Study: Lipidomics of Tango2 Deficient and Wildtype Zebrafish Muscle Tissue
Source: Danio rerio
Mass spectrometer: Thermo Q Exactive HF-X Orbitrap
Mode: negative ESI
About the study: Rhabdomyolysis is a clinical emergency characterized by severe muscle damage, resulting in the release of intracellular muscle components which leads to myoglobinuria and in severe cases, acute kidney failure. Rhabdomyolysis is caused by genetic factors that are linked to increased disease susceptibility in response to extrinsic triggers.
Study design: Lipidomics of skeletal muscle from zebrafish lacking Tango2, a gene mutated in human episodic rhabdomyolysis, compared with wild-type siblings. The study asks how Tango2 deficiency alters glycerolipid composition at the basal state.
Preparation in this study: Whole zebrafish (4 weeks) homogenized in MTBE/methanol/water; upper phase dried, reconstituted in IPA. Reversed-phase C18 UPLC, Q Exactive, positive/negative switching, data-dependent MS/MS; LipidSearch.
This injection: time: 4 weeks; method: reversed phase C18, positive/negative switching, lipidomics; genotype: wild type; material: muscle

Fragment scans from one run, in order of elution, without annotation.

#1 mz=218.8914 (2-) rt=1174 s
Peak m/z;relative abundance
60.5855;213
61.9873;495
127.8694;343
128.8697;329
129.8666;585
132.9903;204
158.8926;213
160.8415;416
170.9871;234
172.8834;253
174.9897;999
175.0375;174
178.9921;176
184.8761;371
198.9818;472
198.9994;337
201.8349;727
201.8794;430
202.8870;342

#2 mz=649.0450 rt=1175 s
Peak m/z;relative abundance
60.9398;34
213.0149;25
225.8571;14
301.7105;17
327.0096;14
347.0136;17
367.0183;21
384.9285;14
387.0248;24
434.0293;17
435.0236;175
458.6579;13
463.4424;13
580.0494;21
629.0410;31
649.0460;999

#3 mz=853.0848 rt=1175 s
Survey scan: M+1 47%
Peak m/z;relative abundance
162.0851;121
201.1941;109
213.0131;119
218.1218;486
221.8840;124
266.9595;113
357.6841;112
404.6874;116
853.0883;999

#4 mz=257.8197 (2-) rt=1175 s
Peak m/z;relative abundance
215.9419;24
219.8454;475
221.8424;999
257.8199;23

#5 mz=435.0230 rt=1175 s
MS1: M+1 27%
Peak m/z;relative abundance
152.9962;6
174.9548;6
191.8751;5
239.8759;5
327.0048;25
345.0132;7
347.0117;29
395.0133;10
415.0208;21
435.0232;999

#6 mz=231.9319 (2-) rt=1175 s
Peak m/z;relative abundance
60.5970;113
84.9379;190
85.9454;89
99.9248;687
100.9327;357
115.9197;449
116.9278;431
127.8695;999
128.8773;100
129.9356;295
142.9433;325
143.9512;340
144.9232;203
147.9468;131
157.9318;115
159.8597;309
160.0449;108
175.9414;973
181.8969;489
183.8940;153
185.9508;126
186.8731;114
186.9338;316
187.8825;82
187.9413;513
204.8844;257
218.6540;300
218.9248;108

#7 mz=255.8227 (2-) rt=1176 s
Peak m/z;relative abundance
219.8454;999
255.8223;22

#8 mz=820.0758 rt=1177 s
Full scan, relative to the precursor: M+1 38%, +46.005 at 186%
Peak m/z;relative abundance
60.9353;208
60.9384;154
64.0138;123
701.6578;150
820.0710;999

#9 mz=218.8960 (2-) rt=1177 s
Peak m/z;relative abundance
60.5866;194
61.9871;281
127.8691;287
128.8695;332
129.8663;455
142.8978;196
158.8922;221
160.8415;482
170.9867;154
172.8834;280
174.9895;999
175.0371;262
178.9914;197
184.8758;343
190.9926;149
198.9818;300
198.9997;218
201.8349;718
201.8793;209
202.8869;225

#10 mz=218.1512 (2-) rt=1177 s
Peak m/z;relative abundance
61.9872;30
127.8695;999
128.8778;68
159.8595;282
172.8670;35
174.9901;46
181.8972;72

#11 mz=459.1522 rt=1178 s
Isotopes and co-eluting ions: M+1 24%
Peak m/z;relative abundance
60.9381;55
160.8405;32
245.0909;999
459.1517;272

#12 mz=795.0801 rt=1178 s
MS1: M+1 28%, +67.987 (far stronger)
Peak m/z;relative abundance
60.9370;414
62.9818;194
103.8661;216
213.0146;245
282.9463;229
348.4088;217
488.9260;230
592.2209;233
595.5187;209
642.9865;241
657.1469;228
701.9819;293
795.0762;999
